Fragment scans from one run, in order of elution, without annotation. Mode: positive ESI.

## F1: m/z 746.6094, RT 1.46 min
746.6044 (9), 631.0609 (8), 612.0793 (7), 603.6151 (7), 483.3433 (8), 470.8210 (7), 372.1324 (9), 371.1283 (8), 326.9075 (7), 314.1595 (8), 310.2641 (7), 287.1357 (8), 264.2726 (7), 222.9975 (6), 215.1302 (7), 213.0359 (9), 203.0911 (7), 202.9167 (7), 186.0783 (7), 185.0774 (15), 184.1097 (7), 184.0719 (100), 178.9243 (7), 142.9483 (8), 141.1308 (8), 141.0954 (7), 133.0871 (9), 125.0036 (8)

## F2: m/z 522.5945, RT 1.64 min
522.5963 (100), 520.7025 (9), 504.2858 (5), 502.0651 (7), 463.2000 (8), 416.3383 (8), 415.2317 (11), 405.2104 (6), 371.1782 (7), 368.3876 (11), 366.3757 (9), 345.2035 (10), 341.3069 (10), 339.2936 (6), 339.0483 (11), 331.6765 (6), 309.0608 (9), 271.3286 (6), 270.3112 (8), 268.3114 (12), 242.1660 (9), 217.0618 (6), 211.0502 (13), 209.0852 (10), 184.0760 (10), 136.0109 (7), 94.1304 (10)

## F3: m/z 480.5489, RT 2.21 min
480.5488 (100), 478.2663 (10), 359.0922 (14), 343.2201 (8), 339.2834 (8), 338.1127 (11), 337.1023 (13), 335.2893 (12), 302.8057 (12), 297.1289 (16), 264.8521 (8), 256.3004 (9), 244.8468 (9), 240.2370 (12), 239.0491 (18), 226.2516 (9), 216.0560 (9), 215.8953 (17), 185.9215 (12), 185.8917 (11), 184.8848 (13), 183.9939 (11), 176.0618 (8), 175.0346 (10), 174.9794 (13), 162.0884 (12), 158.9677 (10), 155.0075 (12)

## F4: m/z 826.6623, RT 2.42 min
826.6639 (11), 824.2725 (7), 816.6424 (6), 769.5833 (9), 768.5904 (9), 764.5676 (10), 756.5286 (7), 755.0639 (7), 692.6147 (6), 664.6309 (7), 629.7639 (8), 611.7703 (6), 538.4525 (6), 498.0204 (7), 452.2491 (7), 449.2272 (6), 305.9800 (12), 300.8133 (7), 260.9355 (7), 233.0275 (6), 222.0163 (7), 211.8569 (6), 185.1009 (6), 185.0717 (18), 184.8981 (7), 184.0730 (100), 124.9993 (10), 86.0991 (8)

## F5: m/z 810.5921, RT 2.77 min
807.4297 (12), 750.5244 (17), 749.5082 (15), 743.5534 (13), 724.5360 (13), 664.4707 (16), 626.5275 (14), 625.5065 (14), 606.5634 (12), 526.2976 (12), 453.9620 (11), 430.7177 (13), 427.9539 (11), 417.0238 (12), 406.2351 (14), 343.4142 (13), 338.2615 (15), 305.9823 (14), 264.8512 (11), 256.9970 (11), 218.9107 (12), 216.9240 (11), 207.9940 (15), 184.0718 (100), 147.0532 (13), 146.9811 (43), 140.0724 (13), 87.0422 (11)

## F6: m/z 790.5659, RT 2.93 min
787.6136 (8), 786.5817 (8), 735.5165 (18), 731.5096 (8), 647.5219 (9), 607.5043 (8), 606.5481 (9), 605.5463 (11), 604.5338 (7), 540.4622 (8), 537.3130 (8), 438.8300 (7), 417.2596 (8), 383.9674 (8), 367.3353 (8), 339.2790 (9), 337.1038 (8), 290.8871 (7), 270.9914 (8), 185.0736 (20), 184.0725 (100), 176.0430 (8), 149.8459 (9), 147.0027 (11), 124.9992 (8), 111.1158 (9), 106.9774 (9), 86.0980 (8)

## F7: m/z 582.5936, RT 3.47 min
579.5485 (8), 537.5258 (11), 451.2567 (7), 443.3734 (11), 321.9170 (8), 316.8651 (9), 311.1443 (7), 300.3080 (15), 299.3015 (8), 293.9812 (9), 293.1025 (8), 285.1289 (8), 284.8168 (8), 284.2922 (13), 283.2801 (11), 282.3362 (11), 282.2782 (100), 254.2897 (8), 252.8747 (8), 242.8538 (10), 235.1128 (9), 210.9207 (8), 196.8661 (10), 168.0029 (9), 160.0297 (7), 158.9595 (9), 147.0134 (12), 91.1231 (10)

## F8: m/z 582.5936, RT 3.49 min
537.5325 (14), 506.9197 (9), 464.5197 (10), 421.4087 (10), 416.9073 (10), 416.3271 (9), 327.3433 (12), 326.3298 (9), 302.8651 (10), 301.3171 (9), 300.3093 (23), 299.3033 (48), 295.8931 (12), 290.9352 (10), 284.3205 (10), 283.2863 (20), 282.2797 (100), 281.2917 (15), 254.0489 (9), 253.2637 (9), 239.1474 (11), 204.1054 (9), 176.0643 (12), 162.0529 (11), 139.9105 (9), 132.9842 (17), 117.0380 (9), 78.0039 (9)

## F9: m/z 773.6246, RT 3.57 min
557.1377 (14), 517.3431 (12), 500.9710 (15), 496.0531 (12), 490.9128 (12), 461.1581 (12), 451.9917 (13), 442.8084 (12), 440.9572 (12), 422.6951 (14), 414.8357 (17), 398.0957 (12), 317.8956 (14), 303.9454 (14), 302.1666 (12), 284.8201 (12), 239.9874 (14), 232.9232 (12), 223.9490 (13), 216.9246 (19), 215.1481 (13), 196.8884 (13), 188.0281 (19), 185.0767 (15), 184.1121 (16), 184.0724 (100), 179.0683 (19), 115.1105 (13)

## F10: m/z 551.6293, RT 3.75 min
551.6295 (100), 535.5463 (21), 534.5530 (22), 480.5427 (21), 415.0099 (23), 393.1060 (22), 364.7612 (28), 346.7833 (23), 321.9171 (22), 298.3387 (23), 296.9096 (21), 240.2678 (19), 217.1297 (21), 216.9210 (40), 208.8903 (51), 205.1035 (24), 190.0562 (22), 184.8929 (22), 176.0645 (21), 165.1244 (23), 164.0023 (19), 162.0504 (19), 158.9627 (22), 137.1357 (28), 135.1155 (25), 115.1105 (32), 105.0679 (29), 98.9192 (25)

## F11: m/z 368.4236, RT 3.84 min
368.4214 (100), 366.4217 (6), 353.2839 (9), 325.3426 (9), 324.3258 (14), 324.1926 (13), 309.8023 (7), 307.7030 (7), 271.1618 (13), 268.2627 (7), 255.1270 (10), 245.1794 (7), 239.9902 (7), 238.1275 (9), 230.1364 (11), 204.1023 (7), 198.8624 (11), 195.9659 (4), 184.8872 (14), 164.9836 (5), 149.0902 (9), 135.0021 (9), 132.9898 (11), 82.9502 (12)

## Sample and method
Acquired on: maXis
Method: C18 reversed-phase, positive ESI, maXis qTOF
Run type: blank
Data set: Cross Sectional CF Sputum Samples
